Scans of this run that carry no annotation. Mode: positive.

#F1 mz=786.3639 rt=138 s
171.0461 = 54; 189.0589 = 162; 331.1488 = 197; 339.1544 = 122; 388.1726 = 57; 396.1799 = 68; 501.2257 = 1000; 502.2285 = 271;
624.2981 = 77; 786.3674 = 495

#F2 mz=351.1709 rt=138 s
86.0132 = 468; 86.0491 = 434; 143.0459 = 201; 143.0825 = 1000; 159.0439 = 181; 171.0455 = 298; 187.0430 = 110; 215.0890 = 278;
232.1182 = 170; 266.1105 = 500

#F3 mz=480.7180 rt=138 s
86.0493 = 90; 129.0643 = 73; 141.0674 = 65; 156.0691 = 111; 171.0459 = 70; 201.0971 = 1000; 202.1005 = 117; 229.0963 = 160;
286.1227 = 125; 310.1378 = 68

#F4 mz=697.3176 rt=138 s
127.0486 = 444; 155.0488 = 473; 244.1067 = 144; 268.1101 = 170; 373.1616 = 294; 414.1905 = 361; 511.2478 = 185; 543.2374 = 334;
640.2928 = 141; 697.3170 = 1000

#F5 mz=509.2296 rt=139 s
86.0131 = 496; 86.0498 = 659; 129.0641 = 619; 143.0463 = 461; 145.0255 = 452; 171.0462 = 485; 173.0251 = 432; 189.0601 = 1000;
244.1076 = 500; 381.1655 = 697

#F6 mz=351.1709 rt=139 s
86.0131 = 430; 86.0492 = 419; 136.0393 = 304; 143.0461 = 199; 143.0829 = 1000; 171.0457 = 301; 187.0429 = 151; 215.0898 = 282;
232.1185 = 145; 266.1113 = 501

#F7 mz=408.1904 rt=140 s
120.0417 = 119; 127.0121 = 90; 129.0644 = 510; 145.0268 = 420; 155.0483 = 92; 173.0257 = 1000; 186.0954 = 319; 216.0730 = 94;
283.1591 = 251; 398.1970 = 156

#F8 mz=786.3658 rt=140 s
171.0451 = 84; 189.0592 = 80; 268.1113 = 65; 318.1155 = 413; 331.1468 = 218; 339.1542 = 123; 501.2255 = 1000; 502.2287 = 222;
697.3127 = 89; 786.3683 = 464

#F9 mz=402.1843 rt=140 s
70.0137 = 395; 84.0337 = 463; 86.0129 = 488; 129.0647 = 871; 130.0131 = 388; 148.0264 = 609; 155.0487 = 423; 189.0585 = 1000;
355.1599 = 561; 373.1622 = 527

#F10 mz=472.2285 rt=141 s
70.0137 = 152; 101.0272 = 172; 129.0650 = 393; 155.0487 = 199; 171.0820 = 174; 173.0255 = 253; 173.0619 = 1000; 186.0957 = 196;
209.0672 = 157; 283.1588 = 214

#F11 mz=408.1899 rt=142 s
120.0410 = 331; 127.0486 = 123; 129.0645 = 591; 145.0257 = 352; 173.0256 = 1000; 186.0950 = 357; 199.0459 = 127; 244.0727 = 112;
283.1593 = 268; 398.1927 = 131

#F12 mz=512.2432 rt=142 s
70.0143 = 124; 155.0485 = 212; 189.0589 = 129; 215.1140 = 491; 244.1075 = 261; 272.1423 = 235; 343.1600 = 207; 381.1645 = 418;
382.1680 = 124; 510.2135 = 1000

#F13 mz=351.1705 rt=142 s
86.0133 = 583; 86.0497 = 528; 120.0413 = 381; 129.0639 = 480; 136.0393 = 833; 143.0466 = 415; 143.0831 = 1000; 171.0455 = 500;
215.0872 = 323; 266.1113 = 575

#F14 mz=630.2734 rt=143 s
155.0485 = 500; 169.1024 = 463; 173.0255 = 208; 197.1018 = 290; 254.1304 = 320; 272.1422 = 1000; 318.1146 = 264; 329.1679 = 396;
555.2393 = 244; 630.2745 = 265

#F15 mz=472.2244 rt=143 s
101.0276 = 392; 129.0281 = 399; 129.0641 = 700; 145.0258 = 275; 155.0491 = 311; 173.0254 = 655; 173.0618 = 1000; 186.0955 = 367;
244.0713 = 368; 283.1587 = 607

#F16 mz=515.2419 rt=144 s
70.0140 = 163; 127.0484 = 297; 155.0483 = 368; 171.0460 = 126; 173.0263 = 140; 189.0596 = 282; 197.1008 = 154; 215.1144 = 1000;
216.1176 = 129; 272.1430 = 259

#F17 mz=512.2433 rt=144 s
127.0482 = 135; 155.0490 = 236; 187.0791 = 174; 189.0595 = 257; 215.1143 = 612; 244.1082 = 169; 272.1409 = 287; 318.1141 = 146;
381.1635 = 459; 510.2139 = 1000

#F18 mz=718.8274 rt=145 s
244.1077 = 709; 318.1158 = 232; 414.1900 = 500; 448.1934 = 224; 511.2473 = 594; 654.7971 = 1000; 655.2990 = 704; 655.7971 = 249;
681.3203 = 600; 718.8276 = 851

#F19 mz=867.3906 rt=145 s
171.0464 = 82; 318.1151 = 155; 414.1889 = 108; 438.1922 = 104; 454.1881 = 97; 511.2479 = 619; 512.2512 = 159; 681.3223 = 1000;
682.3240 = 350; 867.3906 = 764

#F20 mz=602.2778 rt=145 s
143.0461 = 81; 171.0460 = 361; 191.0387 = 232; 214.0938 = 91; 242.0923 = 435; 262.0839 = 147; 319.1111 = 78; 357.1293 = 185;
432.1652 = 1000; 433.1679 = 189

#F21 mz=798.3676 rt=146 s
318.1145 = 222; 373.1608 = 149; 399.1780 = 407; 400.1795 = 208; 543.2397 = 180; 640.2949 = 639; 641.2966 = 215; 642.2755 = 437;
670.3055 = 135; 798.3677 = 1000

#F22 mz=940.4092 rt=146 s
244.1073 = 99; 318.1149 = 287; 640.2601 = 102; 697.2799 = 190; 768.3182 = 280; 769.3237 = 89; 812.3464 = 250; 813.3524 = 88;
867.3901 = 102; 940.4088 = 1000

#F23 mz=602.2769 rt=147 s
86.0130 = 84; 143.0467 = 116; 171.0457 = 441; 191.0384 = 260; 214.0937 = 91; 242.0921 = 454; 262.0837 = 129; 357.1283 = 222;
432.1651 = 1000; 433.1685 = 202

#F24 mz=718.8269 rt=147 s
244.1075 = 906; 288.1378 = 315; 414.1891 = 679; 511.2468 = 764; 512.2371 = 272; 654.7961 = 1000; 655.2961 = 716; 655.7961 = 276;
681.3207 = 753; 718.8270 = 836

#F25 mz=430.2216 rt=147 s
86.0132 = 322; 86.0494 = 75; 143.0462 = 301; 143.0826 = 197; 147.0422 = 99; 171.0459 = 385; 172.0483 = 31; 260.1043 = 1000;
261.1073 = 128

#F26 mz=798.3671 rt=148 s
155.0483 = 227; 454.1874 = 193; 462.1773 = 225; 559.2341 = 1000; 560.2368 = 255; 616.2572 = 752; 617.2611 = 206; 638.3155 = 259;
642.2742 = 362; 798.3677 = 264

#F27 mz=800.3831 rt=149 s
127.0485 = 153; 155.0489 = 257; 454.1881 = 184; 462.1772 = 222; 559.2344 = 896; 560.2375 = 251; 616.2577 = 662; 617.2604 = 186;
638.3154 = 209; 800.3837 = 1000

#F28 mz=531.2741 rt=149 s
143.0466 = 240; 143.0829 = 187; 171.0460 = 604; 173.0619 = 225; 191.0751 = 274; 230.0905 = 224; 272.1059 = 455; 343.1486 = 489;
361.1605 = 1000; 362.1638 = 183

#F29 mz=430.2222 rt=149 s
86.0131 = 439; 86.0501 = 96; 129.0647 = 42; 143.0466 = 321; 143.0827 = 247; 147.0418 = 111; 171.0457 = 367; 245.0923 = 48;
260.1043 = 1000; 261.1082 = 122

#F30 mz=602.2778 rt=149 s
86.0130 = 241; 143.0461 = 228; 171.0463 = 825; 187.0795 = 200; 189.0590 = 742; 242.0923 = 504; 318.1156 = 857; 357.1299 = 353;
432.1656 = 1000; 433.1674 = 203

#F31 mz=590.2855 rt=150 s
70.0140 = 265; 199.0811 = 291; 227.0802 = 692; 272.1062 = 377; 284.1075 = 551; 318.1157 = 291; 343.1486 = 342; 401.1922 = 412;
418.1847 = 1000; 518.2576 = 417

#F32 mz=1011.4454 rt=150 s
244.1073 = 91; 318.1147 = 105; 454.1877 = 92; 467.2175 = 83; 640.2646 = 112; 768.3199 = 477; 769.3221 = 170; 883.3831 = 296;
884.3874 = 145; 1011.4462 = 1000

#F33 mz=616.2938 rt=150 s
171.0459 = 831; 173.0254 = 189; 247.0896 = 170; 256.1457 = 286; 284.1431 = 498; 318.1142 = 176; 373.1977 = 1000; 374.2005 = 225;
414.1533 = 180; 527.2441 = 168

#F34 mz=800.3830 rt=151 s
127.0483 = 241; 155.0486 = 348; 288.1017 = 249; 462.1764 = 235; 559.2350 = 904; 560.2375 = 221; 570.2518 = 214; 616.2576 = 694;
798.3680 = 417; 800.3839 = 1000

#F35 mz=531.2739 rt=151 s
127.0489 = 544; 155.0487 = 1000; 171.0457 = 755; 201.0973 = 713; 226.0950 = 497; 244.1081 = 897; 272.1061 = 425; 301.1351 = 584;
343.1486 = 532; 361.1614 = 868

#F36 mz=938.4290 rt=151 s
171.0462 = 164; 189.0585 = 171; 318.1146 = 453; 442.2211 = 231; 499.2446 = 159; 527.2394 = 141; 582.2859 = 486; 752.3595 = 771;
753.3657 = 236; 938.4306 = 1000

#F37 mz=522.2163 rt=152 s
86.0130 = 223; 120.0412 = 152; 143.0465 = 196; 148.0262 = 50; 171.0461 = 314; 177.0727 = 173; 205.0564 = 178; 300.1034 = 41;
318.1156 = 1000; 319.1186 = 152

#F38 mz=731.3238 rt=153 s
155.0482 = 252; 189.0591 = 583; 203.0764 = 229; 227.0796 = 336; 284.1070 = 433; 318.1147 = 277; 373.1613 = 615; 401.1947 = 871;
458.2194 = 601; 731.3243 = 1000

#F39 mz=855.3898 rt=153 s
288.1021 = 360; 318.1151 = 163; 345.1274 = 308; 511.2481 = 254; 513.2272 = 502; 514.2310 = 145; 568.2713 = 361; 570.2509 = 571;
669.3229 = 192; 855.3912 = 1000

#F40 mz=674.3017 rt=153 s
155.0485 = 716; 171.0457 = 392; 189.0589 = 383; 227.0796 = 526; 284.1071 = 770; 302.1547 = 395; 318.1155 = 820; 401.1938 = 766;
458.2189 = 1000; 674.3046 = 719

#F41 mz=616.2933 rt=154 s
86.0123 = 300; 129.0643 = 314; 155.0491 = 316; 171.0460 = 1000; 189.0596 = 413; 260.1060 = 668; 284.1438 = 292; 302.1201 = 306;
318.1141 = 441; 373.1985 = 545

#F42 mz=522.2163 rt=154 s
86.0132 = 322; 120.0413 = 201; 143.0463 = 241; 148.0262 = 61; 171.0461 = 386; 177.0726 = 210; 205.0567 = 220; 300.1029 = 47;
318.1151 = 1000; 319.1180 = 157

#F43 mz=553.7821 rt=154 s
127.0486 = 294; 129.0647 = 903; 155.0484 = 395; 157.0642 = 691; 245.0918 = 364; 302.1194 = 321; 318.1159 = 178; 382.6964 = 1000;
383.1986 = 423; 497.2797 = 176

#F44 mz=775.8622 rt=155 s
155.0482 = 422; 187.0799 = 1000; 189.0605 = 275; 244.1074 = 685; 318.1158 = 580; 412.2062 = 419; 431.2071 = 222; 773.2930 = 487;
773.8001 = 370; 775.8615 = 844

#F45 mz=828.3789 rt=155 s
155.0472 = 192; 171.0461 = 186; 189.0583 = 262; 274.1219 = 168; 318.1153 = 204; 470.2587 = 208; 527.2441 = 235; 555.2382 = 370;
612.2621 = 300; 828.3799 = 1000

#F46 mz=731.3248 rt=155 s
127.0483 = 392; 155.0489 = 511; 171.0457 = 565; 189.0577 = 705; 260.1046 = 1000; 284.1038 = 380; 318.1160 = 651; 401.1923 = 563;
729.3428 = 794; 731.3254 = 485

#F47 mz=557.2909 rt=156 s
70.0141 = 62; 127.0487 = 207; 129.0644 = 188; 155.0486 = 341; 157.0648 = 197; 245.0923 = 1000; 246.0956 = 119; 302.1189 = 589;
303.1225 = 83; 401.1949 = 131

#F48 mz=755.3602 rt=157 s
155.0484 = 56; 171.0458 = 151; 268.1102 = 85; 318.1148 = 128; 415.1741 = 680; 416.1772 = 147; 472.1988 = 75; 585.2509 = 1000;
586.2536 = 278; 755.3618 = 164

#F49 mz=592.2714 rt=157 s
120.0411 = 207; 143.0467 = 282; 171.0456 = 857; 177.0729 = 150; 242.0914 = 1000; 285.1384 = 160; 313.1357 = 443; 318.1154 = 451;
388.1732 = 914; 389.1765 = 183

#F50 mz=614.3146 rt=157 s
127.0481 = 229; 129.0640 = 196; 155.0481 = 517; 157.0641 = 202; 187.0432 = 164; 227.0790 = 198; 284.1076 = 392; 302.1191 = 1000;
359.1445 = 775; 458.2189 = 264

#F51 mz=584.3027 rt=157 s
155.0484 = 428; 171.0461 = 527; 189.0592 = 271; 229.1323 = 903; 244.1082 = 795; 286.1594 = 267; 339.1536 = 277; 399.2139 = 808;
414.1907 = 1000; 415.1923 = 268

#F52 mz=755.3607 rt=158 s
171.0458 = 215; 268.1094 = 86; 318.1159 = 162; 415.1744 = 788; 416.1782 = 169; 472.1977 = 80; 585.2512 = 1000; 586.2532 = 319;
587.2560 = 68; 755.3622 = 178

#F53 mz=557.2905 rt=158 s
70.0139 = 144; 127.0490 = 216; 129.0648 = 226; 155.0492 = 386; 157.0648 = 257; 193.0707 = 188; 201.0975 = 185; 245.0921 = 1000;
302.1189 = 596; 401.1939 = 126

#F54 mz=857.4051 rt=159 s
155.0477 = 63; 286.1226 = 103; 331.1475 = 147; 355.1478 = 76; 357.1654 = 69; 414.1920 = 61; 501.2277 = 1000; 502.2303 = 262;
855.3998 = 69; 857.4075 = 281

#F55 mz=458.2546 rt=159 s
86.0130 = 200; 86.0491 = 406; 127.0498 = 188; 143.0816 = 190; 155.0494 = 222; 173.0611 = 192; 189.0592 = 1000; 213.0622 = 210;
215.1147 = 298; 286.1226 = 189

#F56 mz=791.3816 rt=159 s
155.0490 = 559; 187.0791 = 971; 244.1082 = 910; 318.1111 = 533; 431.2060 = 846; 432.1654 = 562; 548.2368 = 541; 788.3872 = 1000;
789.3715 = 838; 791.3860 = 702

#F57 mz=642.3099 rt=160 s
155.0485 = 110; 171.0463 = 218; 189.0588 = 231; 268.1101 = 164; 286.1596 = 486; 343.1496 = 115; 353.2057 = 208; 381.2040 = 168;
456.2399 = 1000; 457.2434 = 276

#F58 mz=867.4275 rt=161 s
229.1329 = 167; 268.1115 = 158; 331.1486 = 185; 399.2143 = 626; 414.1901 = 250; 511.2487 = 1000; 512.2521 = 217; 568.2734 = 411;
585.2885 = 150; 867.4281 = 917

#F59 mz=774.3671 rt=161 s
155.0483 = 400; 171.0466 = 220; 215.1141 = 660; 272.1416 = 561; 399.2135 = 392; 475.2119 = 204; 485.1949 = 390; 503.2038 = 343;
542.2175 = 245; 774.3665 = 1000

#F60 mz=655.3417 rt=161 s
155.0485 = 226; 171.0467 = 292; 187.0789 = 198; 189.0598 = 207; 314.1563 = 736; 315.1528 = 506; 339.1560 = 233; 357.1666 = 258;
485.2308 = 1000; 486.2333 = 294

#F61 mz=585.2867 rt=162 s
155.0487 = 140; 171.0461 = 267; 189.0592 = 87; 229.1320 = 1000; 230.1350 = 113; 286.1233 = 103; 286.1589 = 279; 318.1157 = 204;
399.2153 = 881; 400.2175 = 186

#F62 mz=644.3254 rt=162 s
159.0442 = 126; 187.0430 = 370; 189.0592 = 1000; 255.1138 = 247; 286.1227 = 195; 343.1483 = 494; 354.1904 = 152; 357.1642 = 166;
428.2427 = 380; 456.2398 = 372

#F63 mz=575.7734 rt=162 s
143.0825 = 435; 155.0481 = 274; 171.0461 = 688; 286.0864 = 405; 302.1189 = 574; 397.1652 = 323; 417.1898 = 974; 472.1995 = 1000;
473.2009 = 276; 509.2307 = 945

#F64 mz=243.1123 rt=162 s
83.9971 = 1000; 86.0494 = 653; 98.9314 = 93; 116.9466 = 79; 132.0655 = 139; 134.9615 = 76; 152.9733 = 83; 185.9637 = 129;
197.1015 = 108; 200.9902 = 158

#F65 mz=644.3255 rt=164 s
159.0449 = 142; 187.0431 = 340; 189.0590 = 1000; 255.1142 = 226; 286.1231 = 243; 343.1481 = 485; 354.1903 = 151; 357.1646 = 167;
428.2436 = 320; 456.2393 = 323

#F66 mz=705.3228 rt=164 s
171.0461 = 323; 188.0746 = 190; 260.1044 = 1000; 261.1072 = 107; 290.1314 = 203; 318.1286 = 193; 418.2001 = 173; 446.1972 = 244;
577.2601 = 281; 578.2623 = 98

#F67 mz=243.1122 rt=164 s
83.9969 = 1000; 86.0495 = 685; 98.9309 = 155; 116.9461 = 268; 132.0655 = 241; 134.9568 = 122; 136.9925 = 86; 152.9749 = 122;
185.9647 = 273; 200.9899 = 246

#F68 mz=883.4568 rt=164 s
242.0930 = 212; 313.1695 = 163; 341.1673 = 291; 398.1929 = 163; 541.2579 = 356; 584.3029 = 565; 585.2998 = 197; 640.3293 = 516;
697.3524 = 194; 883.4580 = 1000

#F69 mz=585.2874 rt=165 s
143.0824 = 194; 155.0480 = 181; 171.0459 = 1000; 187.0791 = 307; 229.1323 = 424; 242.1281 = 362; 270.1263 = 878; 341.1696 = 469;
399.2141 = 335; 416.2051 = 688

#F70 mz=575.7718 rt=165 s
70.0139 = 432; 86.0491 = 434; 155.0490 = 476; 171.0459 = 1000; 189.0586 = 677; 229.1320 = 471; 286.1227 = 972; 318.1167 = 623;
456.2044 = 504; 509.2679 = 472

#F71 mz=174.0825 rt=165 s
72.8859 = 54; 86.0494 = 1000; 87.0533 = 86; 90.9040 = 48; 94.9634 = 78; 98.9319 = 219; 116.9456 = 82; 134.9598 = 107;
150.9360 = 47; 152.9714 = 44

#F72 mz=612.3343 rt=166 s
169.1024 = 207; 171.0459 = 296; 197.1012 = 131; 268.1102 = 136; 272.1422 = 515; 329.1672 = 151; 339.1891 = 280; 367.1874 = 253;
442.2224 = 1000; 443.2259 = 213

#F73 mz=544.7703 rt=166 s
86.0134 = 177; 120.0412 = 363; 143.0467 = 162; 171.0460 = 316; 177.0731 = 445; 301.1718 = 208; 372.2137 = 183; 442.7218 = 1000;
443.2230 = 525; 528.3113 = 164

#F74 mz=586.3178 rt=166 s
143.0456 = 200; 171.0464 = 1000; 189.0594 = 208; 229.1320 = 371; 242.1286 = 302; 270.1263 = 487; 286.1227 = 211; 341.1683 = 232;
399.2164 = 220; 416.2072 = 516

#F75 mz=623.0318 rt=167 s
318.1158 = 102; 393.9605 = 126; 415.9645 = 100; 455.9810 = 125; 475.9880 = 167; 477.9835 = 269; 540.0037 = 753; 541.0092 = 95;
558.0149 = 270; 623.0322 = 1000

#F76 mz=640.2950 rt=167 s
171.0462 = 317; 318.1148 = 457; 339.1525 = 187; 357.1642 = 240; 396.1776 = 219; 415.1746 = 738; 481.2709 = 202; 509.2682 = 323;
585.2512 = 1000; 586.2523 = 289

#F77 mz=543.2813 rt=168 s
86.0139 = 359; 129.0644 = 885; 157.0649 = 868; 171.0461 = 505; 177.0728 = 533; 313.1718 = 519; 327.1884 = 311; 398.2672 = 330;
442.7209 = 1000; 443.2235 = 505

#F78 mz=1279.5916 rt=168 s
415.1764 = 203; 509.2673 = 57; 585.2496 = 885; 586.2545 = 221; 587.2600 = 50; 695.3369 = 201; 696.3419 = 66; 1093.5267 = 153;
1094.5216 = 62; 1279.5907 = 1000

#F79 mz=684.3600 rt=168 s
155.0485 = 108; 171.0457 = 161; 229.1316 = 587; 286.1228 = 99; 286.1595 = 170; 318.1154 = 253; 399.2151 = 1000; 400.2179 = 207;
513.2641 = 218; 684.3586 = 224

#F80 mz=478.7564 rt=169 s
86.0137 = 238; 120.0411 = 393; 129.0642 = 1000; 157.0656 = 541; 169.1031 = 389; 171.0457 = 290; 189.0591 = 344; 263.1196 = 271;
266.1103 = 252; 313.1725 = 244

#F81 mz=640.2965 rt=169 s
86.0491 = 297; 171.0452 = 421; 318.1141 = 372; 357.1643 = 229; 411.7192 = 295; 415.1736 = 495; 496.7586 = 1000; 497.2588 = 515;
585.2511 = 599; 612.3107 = 417

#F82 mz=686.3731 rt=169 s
171.0460 = 147; 171.1186 = 107; 199.1176 = 123; 229.1317 = 284; 256.1455 = 467; 318.1153 = 1000; 319.1182 = 163; 341.2415 = 152;
399.2151 = 428; 686.3738 = 112

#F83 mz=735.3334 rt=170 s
171.0453 = 140; 242.0917 = 269; 290.1174 = 86; 357.1293 = 235; 361.1621 = 91; 446.1978 = 82; 513.2247 = 82; 531.2380 = 1000;
532.2430 = 268; 735.3336 = 146

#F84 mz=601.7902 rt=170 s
86.0133 = 159; 159.0441 = 312; 171.0463 = 171; 187.0432 = 183; 286.0857 = 379; 414.2266 = 555; 415.2291 = 120; 508.7540 = 1000;
509.2552 = 624; 509.7572 = 194

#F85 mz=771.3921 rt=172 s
189.0588 = 425; 229.1322 = 468; 286.1232 = 204; 300.1371 = 201; 399.2147 = 1000; 400.2188 = 228; 472.1987 = 515; 557.2924 = 591;
585.2871 = 768; 771.3933 = 393

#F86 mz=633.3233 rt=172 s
86.0133 = 214; 101.0277 = 345; 120.0409 = 476; 155.0489 = 206; 171.0457 = 281; 233.1424 = 460; 245.0923 = 1000; 261.1400 = 398;
355.1496 = 244; 389.2072 = 211

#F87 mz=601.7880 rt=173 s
143.0465 = 180; 159.0442 = 381; 171.0460 = 234; 187.0426 = 174; 244.1438 = 164; 286.0852 = 405; 414.2270 = 569; 508.7536 = 1000;
509.2547 = 642; 509.7560 = 183

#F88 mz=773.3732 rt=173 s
189.0595 = 807; 286.1233 = 294; 399.2141 = 370; 454.1873 = 330; 472.1991 = 666; 532.2410 = 248; 557.2910 = 753; 567.2765 = 240;
585.2873 = 1000; 586.2913 = 300

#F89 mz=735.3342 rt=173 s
120.0410 = 80; 171.0451 = 215; 189.0584 = 262; 229.1318 = 92; 242.0922 = 223; 290.1177 = 112; 357.1287 = 307; 531.2386 = 1000;
532.2411 = 256; 735.3302 = 113

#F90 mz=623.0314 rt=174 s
393.9604 = 144; 413.9688 = 93; 415.9630 = 102; 455.9806 = 107; 475.9883 = 148; 477.9840 = 283; 540.0027 = 748; 541.0080 = 94;
558.0145 = 258; 623.0327 = 1000

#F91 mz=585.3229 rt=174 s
70.0137 = 206; 169.1024 = 998; 171.0455 = 258; 197.1016 = 699; 212.0777 = 242; 229.1317 = 255; 230.0896 = 268; 258.0885 = 254;
328.2086 = 1000; 338.1217 = 192

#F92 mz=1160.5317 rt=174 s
318.1163 = 151; 656.2904 = 154; 699.3369 = 484; 700.3399 = 144; 860.3801 = 146; 861.4006 = 111; 917.4083 = 134; 956.4407 = 373;
957.4563 = 181; 1160.5293 = 1000

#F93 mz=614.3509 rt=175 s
129.0648 = 207; 157.0642 = 228; 189.0587 = 1000; 225.1362 = 193; 256.1471 = 150; 285.1749 = 138; 313.1719 = 439; 327.1911 = 166;
398.2666 = 261; 426.2633 = 206

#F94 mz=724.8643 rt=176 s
70.0151 = 211; 116.0301 = 192; 173.0631 = 406; 189.0601 = 350; 260.1023 = 174; 337.0949 = 191; 365.1734 = 291; 422.1953 = 1000;
423.1966 = 218; 535.2857 = 173

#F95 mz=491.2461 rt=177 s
70.0138 = 243; 86.0491 = 72; 102.0112 = 65; 120.0411 = 91; 166.0551 = 84; 181.0678 = 80; 201.0970 = 220; 229.0941 = 66;
263.1201 = 1000; 264.1224 = 121

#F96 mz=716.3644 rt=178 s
120.0424 = 129; 171.0463 = 244; 227.0798 = 447; 242.1285 = 158; 260.1044 = 1000; 261.1047 = 162; 326.1568 = 283; 475.2177 = 356;
476.2207 = 160; 577.2615 = 130

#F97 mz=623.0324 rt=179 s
393.9601 = 170; 413.9680 = 81; 415.9638 = 136; 455.9801 = 101; 475.9886 = 161; 477.9839 = 286; 540.0023 = 731; 541.0043 = 92;
558.0145 = 261; 623.0316 = 1000

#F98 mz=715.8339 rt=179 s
86.0134 = 183; 155.0500 = 156; 171.0470 = 196; 245.0931 = 110; 260.1041 = 1000; 261.1108 = 158; 286.1268 = 123; 344.1617 = 103;
475.2144 = 325; 627.3133 = 95

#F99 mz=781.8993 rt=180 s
86.0496 = 371; 258.1263 = 469; 286.1204 = 607; 458.1803 = 1000; 496.7559 = 859; 497.2630 = 470; 543.2734 = 596; 571.2676 = 731;
612.3112 = 603; 781.9021 = 773

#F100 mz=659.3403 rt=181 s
120.0408 = 59; 217.1096 = 237; 245.0923 = 1000; 246.0962 = 126; 268.1464 = 87; 281.0956 = 81; 392.1707 = 61; 453.1569 = 57;
489.2297 = 176; 490.2307 = 59

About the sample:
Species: Paenibacillus peoriae
MS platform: impact HD
Setting: growth temperature 28 C
Medium: DSMZ medium 514
Extract: water
Strain: DSM 8320
Title: Untargeted LC-MS/MS bacterial exometabolome
Repository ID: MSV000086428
